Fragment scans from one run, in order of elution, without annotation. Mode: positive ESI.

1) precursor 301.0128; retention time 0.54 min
301.0128,13|282.9130,6|253.1354,6|244.9060,6|223.0570,21|222.0591,14|221.0573,100|219.0418,8|215.0440,6|207.8739,9
202.1049,16|186.0868,16|185.0805,8|183.0842,7|174.9864,6|155.0019,8|152.0031,6|108.0682,7

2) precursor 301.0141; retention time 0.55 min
301.0153,24|283.1913,3|223.0557,21|222.0607,13|221.1059,4|221.0571,100|219.0379,4|204.0285,5|186.0899,28|185.0809,13
184.0748,6|159.0808,4|108.0679,5

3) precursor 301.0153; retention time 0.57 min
301.0135,21|223.0561,16|222.0623,17|221.0589,100|219.0402,5|187.0935,5|186.0879,30|185.0820,19|169.0620,3

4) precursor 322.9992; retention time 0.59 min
321.2409,5|321.1307,6|265.1032,7|264.1064,13|251.0712,5|245.0384,23|244.0389,5|243.0388,100|234.0089,5|233.1084,12
221.0591,9|216.9771,9|163.1102,6

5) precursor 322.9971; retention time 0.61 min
321.2343,9|321.1646,6|306.9062,6|288.0022,6|287.0375,7|280.7880,6|280.1447,9|277.0267,6|269.1426,7|264.0893,6
262.0663,8|259.9557,5|245.0409,34|244.0487,9|243.0394,100|233.9902,11|223.0515,5|183.0974,6

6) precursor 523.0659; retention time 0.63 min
358.9585,3|277.0135,3|223.0542,13|222.0549,10|221.0595,100|186.0923,11|185.0879,7

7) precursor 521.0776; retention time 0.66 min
518.5281,6|457.1606,5|449.0154,7|413.9766,4|386.9859,6|358.9737,6|301.0046,4|265.0971,6|235.0406,4|223.7976,4
223.0528,32|222.0530,13|221.1342,5|221.0583,100|220.8306,7|187.0882,5|186.0880,50|185.0820,18

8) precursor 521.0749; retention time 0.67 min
423.9996,5|397.0749,5|380.4528,7|374.9901,10|362.0400,5|293.1180,6|277.0261,7|275.1114,5|224.0178,7|223.0567,40
222.0508,9|221.0603,100|221.0170,5|187.0858,6|186.0876,18|185.0845,9|170.0427,5|169.0551,7

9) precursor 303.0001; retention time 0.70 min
301.0159,19|224.0572,8|223.0560,41|222.0607,24|221.0585,100|204.0334,5|187.0930,8|186.0893,38|185.0808,13

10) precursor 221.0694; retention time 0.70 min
216.9668,11|211.0100,13|192.9976,13|187.1220,18|187.0879,46|186.0861,100|185.0778,42|184.0758,14|174.9912,10|155.0054,23
146.9980,13|134.0101,11|107.0720,14

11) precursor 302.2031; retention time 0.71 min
223.0559,38|222.0616,13|221.0582,100|204.0330,3|187.0926,5|186.0887,30|185.0830,17

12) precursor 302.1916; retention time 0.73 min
302.1930,5|223.0555,30|222.0582,11|221.0582,100|219.0377,3|204.0339,6|186.0891,39|185.0818,13

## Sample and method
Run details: blank injection
